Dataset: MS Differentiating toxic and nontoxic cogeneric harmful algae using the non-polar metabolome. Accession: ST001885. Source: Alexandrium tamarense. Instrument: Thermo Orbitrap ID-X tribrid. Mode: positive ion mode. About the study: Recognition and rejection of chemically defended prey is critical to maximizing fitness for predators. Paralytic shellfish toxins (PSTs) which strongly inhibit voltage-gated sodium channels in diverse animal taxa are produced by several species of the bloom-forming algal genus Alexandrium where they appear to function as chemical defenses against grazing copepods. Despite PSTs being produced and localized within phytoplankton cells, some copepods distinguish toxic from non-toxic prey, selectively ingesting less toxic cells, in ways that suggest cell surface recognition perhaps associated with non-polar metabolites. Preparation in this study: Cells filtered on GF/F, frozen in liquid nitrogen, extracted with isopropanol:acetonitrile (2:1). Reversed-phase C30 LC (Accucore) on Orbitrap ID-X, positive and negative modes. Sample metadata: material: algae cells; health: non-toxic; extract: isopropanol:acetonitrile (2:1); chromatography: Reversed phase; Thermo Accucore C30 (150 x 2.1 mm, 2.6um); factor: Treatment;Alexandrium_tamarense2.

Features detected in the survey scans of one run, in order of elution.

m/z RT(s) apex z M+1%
957.679 372 1.0e6 1 59
760.609 373 1.2e6 1 46
1074.776 373 6.3e5 1 76
830.687 374 1.6e6 1 53
952.724 374 1.4e6 1 64
844.703 374 1.0e6 1 52
882.551 374 8.8e5 1 86
788.640 374 7.6e5 1 54
1051.700 375 6.1e5 1 72
916.724 376 9.0e5 1 53
1060.818 376 2.7e6 1 69
958.771 376 1.5e6 1 71
1018.771 376 1.2e6 1 71
888.692 376 1.1e6 1 61
972.786 376 1.1e6 1 52
990.739 377 2.1e6 1 60
1074.833 377 1.6e6 1 79
784.666 377 7.6e5 1 62
925.653 377 7.0e5 - -
1070.823 377 6.0e5 1 73
713.590 377 7.9e5 - -
1046.744 378 1.7e6 - -
947.501 378 7.7e5 - -
925.488 379 3.5e6 1 63
959.493 379 1.7e6 1 65
1030.603 379 1.1e6 1 97
965.481 379 7.5e5 1 71
1044.619 379 6.0e5 1 92
880.703 379 1.8e6 1 63
810.625 379 1.6e6 1 63
894.682 379 8.5e5 1 65
669.545 379 6.7e5 1 53
914.708 380 5.0e6 1 57
691.527 380 4.5e6 1 40
712.588 380 2.7e6 - -
714.603 380 2.4e6 1 53
942.739 380 2.2e6 1 64
1047.748 380 1.3e6 1 38
894.718 380 9.5e5 1 64
838.656 380 6.9e5 1 65
341.305 380 6.3e5 - -
1361.069 380 6.1e5 1 45
908.755 380 4.7e6 1 53
998.802 380 3.5e6 1 77
838.677 380 3.5e6 1 52
922.771 380 2.7e6 1 61
644.561 380 2.0e6 1 46
866.708 380 1.8e6 1 50
919.664 380 1.0e6 1 49
949.732 380 8.5e5 - -
792.672 380 8.5e5 1 59
836.640 380 6.9e5 1 82
843.632 380 6.7e5 1 50
1008.786 381 3.0e6 1 58
1010.802 381 2.6e6 1 78
900.729 381 2.3e6 1 63
940.724 381 2.1e6 1 66
1022.802 381 1.8e6 1 69
660.556 381 1.6e6 1 50
1024.817 381 1.6e6 1 73
968.755 381 1.0e6 1 80
945.679 381 6.1e5 1 51
938.708 381 2.4e6 1 67
966.739 382 1.3e6 1 67
492.405 382 1.0e6 - -
956.734 382 7.4e5 - -
747.625 382 1.8e6 1 48
1034.802 383 1.5e6 1 68
1048.818 383 9.4e5 1 82
965.727 383 9.3e5 - -
992.755 383 7.9e5 1 75
830.687 383 6.5e5 1 72
976.760 383 6.1e5 1 75
842.687 384 1.1e6 1 70
1254.866 384 9.0e5 1 67
1166.787 384 7.6e5 1 89
948.708 384 7.1e5 1 73
906.661 384 2.4e6 1 54
866.630 384 1.4e6 1 61
672.593 384 1.0e6 1 42
883.585 384 9.6e5 1 67
1068.700 385 6.6e5 1 94
1070.823 385 1.3e6 1 73
1030.749 385 1.1e6 - -
1054.684 385 8.5e5 1 85
1060.818 385 8.0e5 - -
1092.738 386 4.3e6 1 63
762.709 386 1.9e6 1 42
952.703 386 1.2e6 1 66
880.724 386 9.5e5 1 48
990.739 386 9.3e5 1 67
932.734 386 7.4e5 - -
788.661 386 7.2e5 1 44
697.586 386 2.7e6 1 48
720.662 386 1.7e6 1 53
852.693 386 1.7e6 1 49
854.630 386 1.6e6 1 55
859.252 386 9.0e5 1 68
857.648 386 8.9e5 1 66
883.664 386 7.7e5 1 57
776.724 386 6.5e5 1 45
906.740 386 6.2e5 1 64
878.708 387 1.8e6 1 44
723.601 387 1.6e6 1 53
964.724 387 1.6e6 - -
877.653 387 1.2e6 1 43
852.672 387 9.1e5 - -
746.677 387 8.1e5 1 53
788.724 387 7.9e5 1 40
1380.913 387 6.6e5 1 77
659.483 387 6.3e5 - -
872.698 387 4.6e6 1 59
810.625 387 9.1e5 - -
1094.753 387 6.9e5 1 55
918.738 387 6.3e5 1 67
701.619 388 5.4e6 1 49
890.708 388 4.7e6 1 71
920.698 388 2.4e6 1 70
1155.047 388 2.0e6 1 76
800.604 388 1.8e6 1 50
960.786 388 1.4e6 1 64
903.690 388 1.3e6 - -
1006.749 388 1.1e6 1 73
974.802 388 1.1e6 1 48
1028.734 388 1.0e6 1 76
924.730 388 9.9e5 1 83
658.541 388 5.9e5 - -
836.640 388 5.8e5 - -
371.316 388 1.9e6 - -
551.503 388 1.8e6 1 44
1022.744 388 1.7e6 1 87
820.666 388 1.0e6 1 44
1031.753 388 8.5e5 - -
640.588 388 8.3e5 1 58
888.671 388 6.3e5 1 70
896.698 389 3.0e6 1 63
313.274 389 1.9e6 1 26
1104.063 389 1.7e6 1 65
339.289 389 1.4e6 - -
595.530 389 1.3e6 1 43
899.818 389 6.6e5 - -
946.713 390 3.2e6 1 65
980.734 390 8.8e5 - -
525.488 390 8.5e5 1 51
864.671 390 7.2e5 1 59
710.593 390 6.9e5 1 50
743.559 390 3.5e6 1 46
596.645 390 3.3e6 1 46
610.661 390 2.2e6 1 48
902.687 390 2.1e6 - -
974.744 390 1.5e6 - -
535.556 390 1.5e6 1 48
736.609 390 1.3e6 1 64
1024.818 390 1.2e6 1 80
903.563 390 9.7e5 1 67
542.514 390 8.5e5 1 40
685.499 390 7.5e5 1 32
1338.081 390 7.0e5 1 106
794.687 390 6.3e5 - -
721.577 390 5.9e5 - -
638.572 391 5.5e6 1 40
648.593 391 2.1e6 1 51
1010.802 391 1.9e6 1 67
643.527 391 1.6e6 1 44
790.656 391 1.5e6 1 56
954.718 391 1.2e6 1 70
748.567 391 1.1e6 1 77
968.755 391 7.2e5 1 91
1238.049 391 1.5e6 1 79
927.669 391 1.4e6 1 56
864.693 391 1.3e6 1 62
951.668 391 7.2e5 1 52
908.755 391 6.7e5 1 69
895.621 392 1.7e6 1 59
856.703 392 1.7e6 1 67
838.677 392 1.1e6 1 45
769.574 392 8.9e5 - -
770.578 392 7.0e5 - -
792.614 392 1.0e6 1 51
934.770 392 9.9e5 1 69
667.527 392 9.3e5 - -
948.786 392 7.5e5 - -
1006.807 392 7.5e5 1 57
806.687 392 6.9e5 1 44
881.627 392 6.3e5 - -
1025.764 392 6.1e5 - -
173.448 392 5.8e5 - -
1259.822 392 5.8e5 1 69
1254.866 393 3.7e6 1 73
880.703 393 1.2e6 - -
918.698 393 9.8e5 - -
904.724 393 9.2e5 1 61
877.675 393 8.6e5 - -
992.791 393 6.8e5 1 62
688.588 393 6.8e5 1 62
950.744 393 1.3e6 - -
1389.859 393 7.5e5 1 75
1355.805 394 2.2e6 1 73
1116.771 394 2.1e6 1 81
1372.832 394 1.5e6 1 70
1004.734 394 1.2e6 1 55
973.509 394 8.3e5 1 71
742.656 394 6.4e5 - -
814.619 394 6.1e5 - -
950.723 395 4.9e6 1 61
885.600 395 3.6e6 1 58
868.645 395 3.6e6 1 59
906.718 395 3.1e6 - -
964.739 395 2.9e6 1 68
840.671 395 2.2e6 1 58
826.713 395 1.9e6 1 61
907.656 395 1.2e6 1 33
866.687 395 6.9e5 1 57
768.671 395 5.9e5 1 49
972.729 395 2.9e6 1 70
892.645 395 1.8e6 1 60
675.604 395 1.5e6 1 40
726.640 395 1.1e6 1 67
978.776 395 8.6e5 1 73
703.564 395 8.5e5 1 55
762.625 396 9.1e5 1 45
977.684 396 6.3e5 1 53
944.755 396 4.2e6 1 78
804.614 396 2.8e6 1 54
876.672 396 1.3e6 - -
998.744 396 1.2e6 1 64
973.790 396 8.9e5 - -
972.786 396 7.6e5 - -
943.738 396 6.7e5 1 73
1194.785 396 6.0e5 1 77
921.679 397 2.8e6 1 72
942.739 397 1.8e6 1 51
856.645 397 1.7e6 1 73
1012.818 397 1.2e6 1 60
993.757 397 1.0e6 - -
1026.833 397 8.3e5 1 57
478.389 397 2.4e6 - -
568.530 397 2.1e6 1 41
638.608 397 1.4e6 1 42
886.713 398 4.4e6 1 56
971.695 398 3.2e6 1 65
551.503 398 2.7e6 1 41
928.760 398 1.8e6 1 54
596.561 398 1.1e6 1 37
822.682 398 2.3e6 1 60
974.744 398 1.0e6 - -
1076.849 399 4.8e6 1 80
798.640 399 1.9e6 1 66
1020.786 399 1.7e6 1 80
1369.821 399 1.6e6 1 80
854.687 399 1.5e6 1 69
1386.848 399 1.4e6 1 71
800.604 399 9.7e5 1 43
997.710 399 8.8e5 1 66
1200.901 399 7.5e5 1 84
883.643 399 6.0e5 1 78
1582.138 400 2.5e6 1 89
1250.917 400 1.0e6 1 105
908.724 400 6.2e5 - -
908.697 400 5.9e5 1 70
1142.953 400 5.8e5 1 86
1099.709 400 1.4e6 1 58
906.776 400 1.1e6 1 60
1024.760 400 9.6e5 1 94
1006.750 400 6.2e5 - -
948.765 400 5.8e5 1 96
878.687 401 4.6e6 1 62
688.588 401 1.1e6 1 52
862.713 401 1.1e6 1 57
818.630 401 9.6e5 1 54
618.525 401 8.6e5 1 53
970.770 401 7.6e5 - -
904.703 401 5.1e6 1 59
898.714 401 4.1e6 1 55
598.577 401 2.7e6 1 40
882.718 401 2.1e6 - -
1120.769 401 1.9e6 1 82
974.781 401 1.2e6 1 69
988.796 401 7.1e5 1 68
933.672 401 6.5e5 1 45
952.739 402 5.2e6 1 56
906.260 402 4.0e6 1 84
910.692 402 3.6e6 1 69
976.739 402 3.2e6 1 68
966.754 402 3.1e6 1 68
934.692 402 2.8e6 1 63
887.616 402 1.9e6 1 55
990.755 402 1.8e6 1 76
874.713 402 1.6e6 - -
976.760 402 1.5e6 - -
806.687 402 1.4e6 1 70
911.617 402 1.4e6 1 79
740.640 402 1.1e6 1 51
766.656 402 9.5e5 1 52
1001.763 402 7.3e5 1 34
698.572 402 7.0e5 - -
864.693 402 6.2e5 1 61
1112.870 402 6.0e5 - -
778.656 402 5.8e5 - -
894.661 402 3.8e6 1 78
872.698 402 2.2e6 1 54
928.703 402 1.7e6 1 53
954.718 402 1.5e6 1 88
994.723 402 1.3e6 1 76
856.645 402 1.1e6 - -
884.755 402 5.8e5 1 50
806.630 403 3.3e6 1 67
1332.913 403 1.5e6 1 64
975.621 403 7.1e5 - -
1502.984 403 6.8e5 - -
858.718 403 6.2e5 - -
1777.355 403 8.9e5 - -
782.645 403 8.6e5 - -
1779.363 403 6.9e5 1 72
593.598 404 2.1e6 1 46
1026.776 404 1.5e6 1 70
1825.454 404 1.5e6 1 50
910.714 404 1.0e6 1 47
1002.698 404 5.9e5 - -
1761.403 404 2.1e6 1 117
1787.418 404 1.4e6 1 120
884.697 404 9.4e5 1 67
1038.833 404 9.4e5 1 45
694.719 404 9.0e5 1 69
1122.782 404 8.7e5 1 53
857.649 404 8.2e5 - -
812.698 405 5.4e6 1 46
962.802 405 4.8e6 1 68
950.802 405 4.5e6 1 58
1118.787 405 4.2e6 1 77
664.588 405 2.1e6 1 43
680.703 405 1.3e6 1 52
1047.818 405 9.5e5 1 76
1020.738 405 8.8e5 - -
920.754 405 8.8e5 - -
976.817 406 4.4e6 1 60
903.564 406 4.2e6 1 55
1150.886 406 1.5e6 1 66
1778.359 406 1.4e6 - -
1018.807 406 1.0e6 1 64
1006.749 406 8.7e5 - -
824.698 406 7.7e5 1 40
1218.860 406 6.8e5 - -
650.608 406 6.0e5 - -
887.616 406 2.7e6 1 79
1382.929 406 2.2e6 1 96
1748.291 406 1.2e6 1 62
1004.792 406 1.1e6 1 79
938.722 406 7.9e5 1 86
802.656 406 7.9e5 - -
870.661 407 4.9e6 1 65
906.740 407 3.3e6 1 52
911.685 407 2.3e6 - -
804.672 407 1.7e6 1 54
880.724 407 1.5e6 1 81
960.729 407 9.6e5 - -
905.685 407 9.4e5 - -
762.624 407 8.1e5 1 44
821.649 407 7.8e5 - -
1828.375 407 7.4e5 - -
1045.826 407 6.2e5 - -
880.703 407 5.4e6 1 71
924.729 407 4.2e6 1 62
1002.833 407 3.6e6 1 61
1797.303 407 1.4e6 1 159
844.645 407 1.2e6 1 63
970.807 407 1.1e6 - -
950.780 407 1.0e6 1 78
929.763 407 8.3e5 - -
792.605 407 7.9e5 - -
961.767 407 6.7e5 - -
944.755 408 4.8e6 1 75
937.631 408 4.8e6 1 68
896.677 408 4.3e6 1 54
992.770 408 3.3e6 1 88
856.703 408 3.2e6 1 70
915.748 408 2.5e6 - -
1014.833 408 2.3e6 1 60
959.687 408 2.0e6 1 65
1847.319 408 1.8e6 1 178
988.739 408 1.8e6 1 65
1192.932 408 1.7e6 1 87
1823.318 408 1.2e6 1 134
854.687 408 1.2e6 - -
971.811 408 1.1e6 - -
1282.898 408 1.0e6 1 96
1254.866 408 9.5e5 1 71
828.672 408 8.3e5 1 42
984.823 408 7.4e5 1 57
994.807 408 7.0e5 - -
750.559 408 7.0e5 - -
1044.823 408 5.8e5 - -
914.745 408 2.6e6 - -
848.698 408 2.2e6 1 70
909.738 408 1.8e6 - -
1028.849 408 1.6e6 1 56
913.632 408 1.5e6 1 46
766.656 408 1.5e6 1 38
1021.826 408 1.2e6 - -
875.717 408 9.2e5 - -
